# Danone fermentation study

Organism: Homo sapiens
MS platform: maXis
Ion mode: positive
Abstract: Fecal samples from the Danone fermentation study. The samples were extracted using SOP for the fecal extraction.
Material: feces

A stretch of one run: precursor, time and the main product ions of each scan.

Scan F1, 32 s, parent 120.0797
-----
120.0802; 100%
103.0509; 13%
93.0704; 12%
116.9659; 8%
117.0425; 6%
97.0039; 5%
102.0610; 4%
-----

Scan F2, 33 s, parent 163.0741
-----
163.0739; 100%
105.0326; 37%
145.0190; 8%
99.0264; 7%
120.0844; 7%
95.0444; 6%
159.0178; 6%
101.9474; 5%
151.0268; 5%
119.0584; 4%
-----

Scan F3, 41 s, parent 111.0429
-----
111.0431; 100%
96.0092; 21%
87.0021; 19%
100.0221; 8%
83.0477; 7%
-----

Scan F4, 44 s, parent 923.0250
-----
789.9869; 100%
677.9817; 58%
247.9306; 31%
565.9572; 26%
453.9485; 24%
321.9276; 23%
790.9894; 17%
339.9432; 16%
657.9637; 16%
566.9591; 13%
340.9300; 13%
451.9545; 12%
319.9376; 10%
342.9236; 10%
545.9472; 9%
678.9869; 9%
655.9678; 9%
433.9438; 8%
322.9294; 8%
675.9867; 8%
330.9773; 7%
246.9218; 7%
-----

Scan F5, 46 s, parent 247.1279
-----
247.1271; 100%
201.1236; 71%
132.1004; 46%
86.0953; 39%
229.1179; 15%
202.1276; 9%
183.1153; 5%
201.2109; 4%
227.0503; 3%
151.0815; 3%
155.1143; 3%
109.1032; 3%
216.1786; 3%
-----

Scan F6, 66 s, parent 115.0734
-----
115.0754; 100%
90.9456; 48%
91.0217; 32%
97.0630; 27%
108.9594; 27%
95.0499; 20%
96.0826; 19%
-----

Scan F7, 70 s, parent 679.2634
-----
365.1366; 100%
337.1051; 58%
366.1428; 26%
338.1137; 9%
-----

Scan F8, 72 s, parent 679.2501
-----
365.1367; 100%
337.1045; 83%
366.1369; 32%
338.1008; 8%
365.0929; 6%
-----

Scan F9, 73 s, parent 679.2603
-----
365.1361; 100%
337.1033; 73%
366.1388; 38%
338.1089; 10%
367.1467; 5%
339.1123; 4%
337.8420; 4%
197.0174; 4%
-----

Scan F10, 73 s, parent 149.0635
-----
149.0598; 100%
105.0323; 16%
134.0590; 2%
79.0557; 2%
117.0359; 2%
99.0003; 1%
143.1062; 1%
135.0392; 1%
-----

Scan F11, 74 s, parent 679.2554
-----
365.1374; 100%
337.1046; 66%
366.1363; 13%
338.1094; 6%
366.1049; 5%
-----

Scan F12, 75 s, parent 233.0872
-----
105.0337; 100%
211.1343; 39%
197.0114; 32%
214.1135; 32%
209.0607; 25%
117.0019; 22%
204.9360; 20%
204.9544; 20%
106.0360; 19%
215.0863; 18%
178.9997; 17%
155.0689; 16%
163.0746; 16%
173.0249; 16%
201.0152; 16%
215.0306; 16%
164.9860; 15%
208.8854; 14%
211.9199; 14%
-----

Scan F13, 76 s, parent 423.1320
-----
139.0374; 100%
291.0870; 90%
123.0438; 17%
207.0647; 17%
292.0857; 15%
235.0502; 12%
165.0523; 10%
258.8730; 10%
189.0593; 9%
181.0154; 8%
225.1166; 7%
367.0200; 7%
373.0098; 7%
216.0693; 7%
254.0984; 7%
265.0664; 6%
285.2610; 6%
304.0760; 6%
337.0972; 6%
133.0615; 6%
160.9866; 5%
367.1996; 5%
-----

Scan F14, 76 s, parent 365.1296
-----
314.3928; 100%
111.0817; 97%
244.9278; 97%
321.0836; 94%
240.0905; 91%
241.1408; 91%
149.0632; 81%
205.0437; 81%
333.2029; 81%
279.0755; 78%
141.9859; 75%
208.0854; 75%
229.0488; 75%
276.9565; 75%
361.2218; 72%
158.9271; 69%
276.9855; 69%
282.8633; 66%
334.1161; 66%
133.0819; 62%
185.0591; 56%
240.0096; 56%
-----

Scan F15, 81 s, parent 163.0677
-----
105.0334; 100%
106.0370; 22%
106.0640; 14%
152.0374; 10%
116.9727; 9%
127.9399; 8%
148.0323; 7%
124.9898; 5%
-----

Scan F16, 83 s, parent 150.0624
-----
105.0323; 100%
150.0635; 86%
139.9763; 15%
77.0320; 14%
122.0195; 13%
104.9790; 12%
95.0486; 12%
128.0217; 10%
106.0186; 9%
144.8686; 9%
-----

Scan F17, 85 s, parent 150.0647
-----
105.0329; 100%
150.0619; 87%
109.0643; 11%
123.0471; 10%
115.0760; 10%
136.0128; 9%
104.0070; 7%
132.0043; 6%
106.0358; 6%
-----

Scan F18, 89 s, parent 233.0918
-----
105.0315; 100%
215.0229; 65%
197.0121; 33%
221.0787; 32%
110.1066; 29%
115.9699; 26%
136.0737; 25%
201.0262; 22%
209.0357; 22%
114.0978; 21%
189.0578; 21%
209.0591; 21%
219.2774; 20%
188.0680; 17%
117.0038; 16%
133.0554; 16%
172.9549; 16%
216.0697; 16%
139.0380; 16%
219.0080; 16%
106.0374; 15%
218.0714; 15%
-----

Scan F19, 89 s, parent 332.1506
-----
149.0586; 100%
105.0336; 15%
150.0632; 8%
-----

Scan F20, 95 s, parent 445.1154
-----
445.1094; 100%
233.0750; 51%
291.0859; 13%
443.2403; 13%
389.0506; 10%
130.0874; 9%
256.8939; 9%
254.8801; 9%
129.0524; 8%
149.0649; 8%
198.0043; 8%
218.0723; 8%
345.0938; 8%
349.0276; 8%
159.0044; 8%
173.0235; 8%
295.0200; 8%
372.0975; 8%
389.0880; 8%
394.3381; 7%
398.8149; 7%
139.0380; 7%
-----

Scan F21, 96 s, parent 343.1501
-----
163.0754; 100%
105.0328; 39%
164.0792; 14%
106.0378; 7%
165.0799; 4%
-----

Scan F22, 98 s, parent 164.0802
-----
105.0340; 100%
164.0785; 31%
77.0389; 13%
140.0410; 13%
98.9572; 9%
149.0452; 8%
153.0081; 7%
154.9426; 7%
113.0593; 6%
145.9094; 6%
159.9704; 6%
81.0661; 5%
-----

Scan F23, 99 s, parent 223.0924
-----
223.0942; 100%
105.0339; 11%
197.0125; 8%
195.0965; 7%
163.0363; 7%
137.1314; 5%
170.0474; 5%
193.0522; 5%
200.9603; 5%
217.9689; 5%
82.0252; 5%
179.0006; 5%
134.0609; 4%
144.9576; 4%
199.9343; 4%
207.0513; 4%
-----

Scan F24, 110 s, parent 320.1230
-----
320.1223; 100%
303.1379; 48%
188.0892; 34%
158.1126; 31%
169.0765; 31%
302.0331; 29%
161.0624; 26%
272.8472; 26%
189.0722; 25%
274.0978; 25%
221.8893; 24%
222.9179; 24%
217.1287; 23%
275.0461; 23%
81.0705; 22%
131.9994; 22%
154.9403; 22%
273.8907; 22%
275.1041; 22%
246.1312; 20%
268.0669; 20%
284.1126; 20%
-----

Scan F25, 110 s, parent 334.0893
-----
149.0595; 100%
150.0632; 12%
137.0496; 5%
167.0668; 5%
105.0310; 4%
-----

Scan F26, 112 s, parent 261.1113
-----
261.1085; 100%
247.9442; 11%
228.7394; 11%
133.0060; 10%
253.0744; 10%
105.0293; 8%
198.1084; 7%
248.0351; 7%
259.0260; 7%
119.0446; 7%
163.0389; 7%
221.0756; 7%
87.0445; 6%
190.0938; 6%
178.9986; 6%
149.0925; 5%
-----

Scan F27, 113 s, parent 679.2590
-----
365.1360; 100%
337.1032; 57%
366.1401; 28%
338.1054; 7%
-----

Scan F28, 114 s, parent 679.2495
-----
365.1356; 100%
337.1031; 58%
366.1355; 18%
338.1086; 9%
-----

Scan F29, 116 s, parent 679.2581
-----
365.1345; 100%
337.1032; 63%
366.1396; 23%
367.1444; 12%
338.1117; 7%
365.0905; 5%
-----

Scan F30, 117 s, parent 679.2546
-----
365.1350; 100%
337.1043; 63%
366.1414; 27%
338.1051; 14%
365.0919; 9%
-----

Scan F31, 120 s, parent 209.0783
-----
209.0766; 100%
149.0591; 43%
105.0334; 20%
176.0141; 13%
138.0154; 10%
140.0715; 9%
200.1050; 9%
167.0739; 8%
196.1306; 8%
149.0139; 8%
203.0762; 8%
166.0762; 7%
99.0452; 7%
181.0261; 6%
177.0531; 6%
197.0061; 6%
153.0748; 5%
163.0701; 5%
187.0258; 5%
165.1102; 5%
168.9670; 5%
-----

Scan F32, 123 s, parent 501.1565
-----
501.1568; 100%
498.1564; 11%
217.1158; 4%
498.6562; 3%
499.1634; 3%
123.0437; 2%
458.1133; 2%
394.0912; 2%
218.1189; 2%
387.1861; 2%
324.1502; 2%
430.0541; 2%
471.1192; 2%
498.2058; 2%
499.1323; 2%
151.1157; 2%
375.1261; 2%
185.0785; 1%
410.9834; 1%
317.0844; 1%
197.0892; 1%
211.0858; 1%
-----

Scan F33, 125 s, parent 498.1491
-----
185.0802; 100%
498.1507; 44%
281.1050; 15%
154.0619; 14%
153.0545; 11%
306.0839; 11%
85.0269; 11%
227.0919; 10%
105.0306; 8%
197.0851; 8%
286.1166; 8%
412.1023; 8%
259.0679; 8%
396.0419; 8%
295.0789; 7%
352.0587; 7%
175.0654; 7%
186.0914; 7%
310.8614; 7%
133.0515; 6%
283.1507; 6%
97.0292; 6%
-----

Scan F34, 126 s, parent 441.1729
-----
441.1709; 100%
233.0753; 22%
398.0689; 12%
334.0976; 9%
244.1222; 8%
349.9531; 8%
192.8936; 8%
352.1508; 8%
167.8318; 8%
243.0318; 7%
137.0248; 7%
268.0780; 7%
315.9938; 7%
345.1644; 6%
207.0990; 6%
285.1379; 6%
398.1323; 6%
398.2051; 6%
433.2412; 6%
163.0715; 6%
172.1123; 6%
267.0474; 6%
-----

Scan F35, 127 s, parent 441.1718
-----
441.1734; 100%
421.2000; 6%
399.0830; 5%
285.0676; 4%
110.0732; 4%
145.0098; 4%
435.5104; 3%
193.1336; 3%
233.0716; 3%
298.1126; 3%
259.0699; 3%
366.1516; 3%
285.1220; 3%
367.1307; 3%
107.0893; 3%
343.1037; 3%
215.0239; 3%
287.0404; 3%
430.7428; 3%
439.1620; 3%
377.1811; 3%
149.0484; 2%
-----

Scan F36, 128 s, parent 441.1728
-----
441.1730; 100%
233.0778; 14%
306.0938; 6%
391.0761; 6%
334.0953; 6%
152.0630; 5%
295.1701; 5%
435.0309; 4%
399.0717; 4%
229.1453; 4%
259.0774; 4%
265.1369; 4%
371.0764; 4%
397.0020; 4%
324.9393; 4%
389.1813; 4%
322.7466; 4%
378.0935; 4%
185.0455; 3%
254.1036; 3%
319.0653; 3%
349.0711; 3%
-----

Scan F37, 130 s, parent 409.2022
-----
409.2009; 100%
391.1936; 19%
407.2451; 9%
278.1034; 8%
371.2172; 6%
348.1079; 6%
349.1805; 6%
117.9969; 5%
290.1125; 5%
407.0114; 5%
327.0571; 5%
317.0515; 4%
373.3967; 4%
406.8388; 4%
318.0909; 4%
372.2165; 4%
395.0308; 4%
195.0603; 4%
230.1426; 4%
275.1201; 4%
245.1875; 4%
335.1057; 4%
-----

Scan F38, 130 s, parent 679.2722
-----
365.1356; 100%
337.1034; 51%
366.1406; 20%
338.1033; 6%
-----

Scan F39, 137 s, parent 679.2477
-----
365.1346; 100%
337.1041; 72%
366.1378; 18%
338.1091; 10%
-----

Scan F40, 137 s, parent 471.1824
-----
471.1855; 100%
234.0885; 16%
469.1653; 13%
233.0792; 7%
115.0375; 6%
451.1098; 6%
185.0135; 5%
261.1097; 5%
233.0524; 5%
389.1248; 5%
164.0434; 5%
248.0914; 5%
223.1035; 4%
123.0470; 4%
185.0461; 4%
365.1091; 4%
197.0754; 4%
209.1144; 4%
455.1379; 4%
132.0533; 4%
358.0934; 4%
165.1035; 4%
-----

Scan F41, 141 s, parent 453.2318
-----
453.2319; 100%
435.2167; 26%
451.2133; 15%
436.2276; 12%
131.0037; 12%
348.1224; 11%
270.1058; 11%
243.0916; 8%
374.1072; 8%
295.3676; 8%
175.0948; 8%
451.2496; 8%
225.0764; 7%
283.1486; 7%
451.1371; 7%
267.1602; 7%
138.1260; 6%
213.0838; 6%
109.0252; 6%
176.0186; 6%
305.0628; 6%
331.0728; 6%
-----

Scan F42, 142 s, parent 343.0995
-----
163.0751; 100%
105.0336; 18%
181.0488; 14%
164.0756; 14%
325.0932; 6%
106.0347; 5%
341.1479; 5%
219.0932; 4%
-----

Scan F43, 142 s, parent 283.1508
-----
283.1499; 100%
265.1389; 26%
238.9194; 10%
260.0670; 9%
181.0638; 9%
105.0320; 9%
170.0691; 8%
194.0952; 8%
281.1335; 8%
109.0714; 8%
155.0013; 8%
179.0064; 8%
136.0742; 7%
177.0136; 7%
197.0462; 7%
188.9261; 7%
178.9619; 7%
245.2222; 7%
246.1588; 7%
243.2285; 6%
167.0959; 6%
215.0284; 6%
-----

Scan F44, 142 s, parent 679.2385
-----
365.1360; 100%
337.1071; 50%
366.1393; 31%
338.1067; 9%
-----

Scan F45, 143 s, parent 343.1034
-----
163.0747; 100%
105.0335; 20%
181.0490; 20%
164.0774; 10%
325.0838; 6%
202.1070; 5%
341.1917; 5%
116.0673; 4%
155.0687; 4%
323.1388; 4%
-----

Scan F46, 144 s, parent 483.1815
-----
483.1802; 100%
481.2236; 12%
269.0772; 11%
133.0516; 10%
283.1490; 10%
445.1022; 9%
317.1591; 9%
430.0103; 9%
352.1566; 9%
461.1014; 9%
335.1667; 8%
304.0929; 7%
165.0900; 7%
299.0076; 7%
357.6932; 7%
472.7667; 7%
472.8242; 7%
275.0864; 7%
341.1797; 7%
421.0800; 7%
181.0500; 7%
213.0460; 7%
-----

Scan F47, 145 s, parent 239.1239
-----
239.1224; 100%
163.0737; 13%
164.0748; 12%
195.1027; 10%
149.0247; 8%
216.0332; 7%
106.0378; 7%
221.0805; 7%
223.1661; 7%
110.0717; 6%
135.0403; 6%
123.0806; 6%
223.1365; 5%
220.1337; 5%
233.9160; 5%
207.0113; 5%
222.0698; 5%
174.9888; 4%
202.0883; 4%
105.0343; 4%
152.0444; 4%
199.0449; 4%
-----

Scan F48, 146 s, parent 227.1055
-----
205.0891; 100%
183.0782; 76%
121.0984; 66%
209.1195; 48%
163.0279; 46%
179.0156; 44%
189.0353; 43%
207.0587; 40%
187.9289; 38%
200.9755; 34%
105.0315; 32%
111.1181; 31%
171.0177; 31%
135.1208; 30%
139.0479; 30%
177.0271; 30%
86.0288; 28%
184.9663; 28%
181.0439; 27%
194.0352; 27%
164.0339; 26%
167.0980; 26%
-----

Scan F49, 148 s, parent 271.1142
-----
271.1140; 100%
247.0262; 8%
231.0611; 6%
173.0642; 5%
167.0119; 4%
183.0211; 4%
235.1905; 4%
168.1478; 4%
244.2627; 4%
102.0606; 4%
225.1631; 4%
265.0385; 4%
218.0685; 4%
229.1225; 4%
230.1199; 4%
96.0453; 4%
203.0340; 4%
199.1259; 4%
253.1479; 4%
211.0536; 3%
225.0637; 3%
167.9874; 3%
-----

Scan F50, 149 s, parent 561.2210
-----
387.1318; 100%
249.0645; 37%
231.0532; 32%
388.1360; 24%
213.0439; 14%
337.1039; 5%
-----

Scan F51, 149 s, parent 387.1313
-----
231.0540; 100%
249.0652; 97%
387.1329; 93%
213.0421; 50%
195.0316; 16%
209.1568; 11%
232.0604; 10%
369.0971; 8%
231.0254; 6%
255.1364; 6%
385.1597; 6%
264.0734; 6%
247.0823; 6%
258.1371; 6%
368.1449; 5%
385.1012; 5%
175.0244; 5%
177.0192; 5%
140.1057; 5%
157.0168; 5%
200.0331; 5%
250.0671; 5%
-----

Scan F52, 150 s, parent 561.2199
-----
387.1305; 100%
249.0631; 73%
337.1026; 53%
213.0458; 34%
231.0508; 31%
388.1353; 25%
527.1605; 16%
153.0270; 16%
160.0769; 13%
216.0273; 12%
193.2351; 12%
187.0906; 11%
435.1874; 11%
166.0380; 10%
105.0334; 10%
219.0657; 10%
187.0727; 9%
291.0939; 9%
441.0540; 9%
341.1172; 8%
229.1170; 8%
255.0683; 8%
-----

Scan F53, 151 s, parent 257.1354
-----
257.1373; 100%
199.0932; 8%
205.0947; 5%
105.0368; 5%
154.1161; 4%
234.0428; 4%
239.1215; 4%
246.0969; 4%
167.0823; 4%
215.0517; 4%
124.1095; 4%
217.1046; 4%
219.0842; 4%
95.0825; 4%
130.0648; 4%
226.0958; 4%
240.1463; 4%
245.1636; 4%
125.0936; 3%
144.9633; 3%
177.0329; 3%
183.0986; 3%
-----

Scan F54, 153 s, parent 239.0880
-----
239.0881; 100%
163.0739; 34%
235.0882; 28%
217.0726; 22%
161.0619; 10%
135.0793; 8%
229.1031; 8%
105.0367; 7%
192.1089; 7%
226.9448; 7%
143.0420; 7%
122.0622; 7%
193.0476; 6%
201.0436; 6%
190.1182; 6%
115.0750; 5%
195.0808; 5%
221.0363; 5%
178.9963; 5%
137.0576; 4%
170.0603; 4%
164.0765; 4%
-----

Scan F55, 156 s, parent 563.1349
-----
563.1406; 100%
337.1002; 30%
234.0759; 17%
561.3192; 11%
561.2132; 11%
251.1075; 10%
455.0932; 10%
365.1315; 10%
561.1639; 8%
467.1434; 8%
480.1582; 8%
181.0829; 7%
374.1586; 7%
547.6044; 7%
273.0516; 7%
408.0378; 7%
447.1444; 7%
345.1077; 7%
406.0914; 7%
252.0665; 6%
307.1551; 6%
527.1572; 6%
-----

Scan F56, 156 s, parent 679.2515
-----
365.1343; 100%
337.1050; 61%
366.1393; 32%
338.1060; 8%
367.1432; 5%
339.1375; 5%
-----

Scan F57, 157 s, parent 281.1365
-----
281.1357; 100%
279.1190; 6%
123.0462; 5%
165.0869; 5%
189.1341; 5%
263.0980; 4%
141.0773; 4%
181.0865; 4%
217.1203; 4%
139.0362; 3%
167.0687; 3%
214.0973; 3%
216.0208; 3%
219.0904; 3%
177.0523; 3%
186.0908; 3%
258.0702; 3%
123.1161; 2%
134.0393; 2%
148.0352; 2%
133.0809; 2%
147.1108; 2%
-----

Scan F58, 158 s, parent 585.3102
-----
585.3062; 100%
567.3038; 47%
337.1098; 30%
267.1571; 25%
268.1606; 24%
338.1037; 23%
541.2556; 15%
161.0626; 12%
453.1781; 11%
163.0754; 10%
270.1195; 10%
254.0928; 10%
151.0401; 9%
365.1195; 9%
388.2224; 9%
425.1377; 9%
483.1181; 8%
219.1057; 8%
408.1306; 8%
185.1469; 8%
339.0903; 8%
434.1299; 8%
-----

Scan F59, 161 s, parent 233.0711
-----
105.0327; 100%
218.0676; 57%
173.0658; 38%
197.0084; 36%
192.1122; 34%
113.0776; 33%
190.0183; 33%
202.9693; 33%
205.0578; 32%
151.1130; 30%
199.0505; 30%
226.9575; 28%
199.0172; 24%
192.0110; 23%
176.0993; 22%
177.0650; 22%
219.0103; 22%
219.0620; 22%
199.1045; 21%
209.0567; 20%
217.0874; 20%
156.0083; 19%
-----

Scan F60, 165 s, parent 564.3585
-----
337.1041; 100%
547.3378; 42%
249.1101; 42%
89.0568; 38%
338.1029; 27%
319.1121; 22%
133.0896; 19%
159.0810; 18%
163.0373; 18%
465.1721; 16%
326.0942; 14%
251.1176; 13%
309.1620; 13%
318.1576; 13%
429.1088; 13%
453.1230; 13%
562.2601; 13%
333.0248; 12%
213.2104; 12%
320.0923; 12%
178.1180; 11%
277.1161; 11%
-----
